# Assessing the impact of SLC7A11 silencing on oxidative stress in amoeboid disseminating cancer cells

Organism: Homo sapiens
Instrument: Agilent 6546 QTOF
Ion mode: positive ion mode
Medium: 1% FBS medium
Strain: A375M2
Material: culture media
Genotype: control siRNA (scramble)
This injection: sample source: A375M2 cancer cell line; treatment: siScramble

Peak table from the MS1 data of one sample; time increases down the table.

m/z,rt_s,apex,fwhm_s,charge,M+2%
1051.856,8,3.1e4,4,-,-
539.440,8,1.3e4,8,-,-
741.418,8,8.3e3,5,-,-
428.224,9,6.8e3,5,-,-
532.409,10,9.8e3,10,-,-
122.071,11,1.9e4,3,-,-
574.458,11,1.6e4,4,1,-
282.903,11,1.2e4,3,-,-
288.920,11,1.0e4,5,-,-
350.890,11,1.0e4,3,-,-
480.847,11,6.2e3,4,-,-
339.371,12,1.9e4,5,1,-
474.830,12,1.0e4,4,-,-
599.362,12,8.1e3,7,-,-
534.384,12,7.8e3,3,-,-
198.939,13,4.4e4,6,1,14
140.916,13,1.9e4,10,-,-
110.008,13,1.8e4,8,-,-
143.996,13,1.6e4,14,-,-
344.873,13,1.5e4,5,-,-
128.018,13,1.2e4,6,-,-
162.972,13,1.1e4,6,-,-
328.895,13,9.0e3,4,-,-
458.852,13,7.1e3,4,-,-
186.006,14,9.9e3,20,-,-
214.926,14,7.7e3,10,-,-
627.647,16,7.8e3,19,1,-
540.404,17,6.5e3,9,-,-
136.930,22,2.3e4,8,-,-
140.001,22,1.2e4,21,-,-
124.086,25,8.4e3,20,-,-
160.180,26,2.0e4,12,1,-
122.070,26,6.0e3,14,-,-
126.127,28,4.3e4,12,-,-
120.935,28,2.4e4,6,-,-
143.153,28,1.2e4,12,-,-
243.897,28,7.4e3,20,-,-
204.887,29,1.1e4,8,-,-
288.840,33,6.0e3,7,-,-
174.877,34,8.0e3,15,-,-
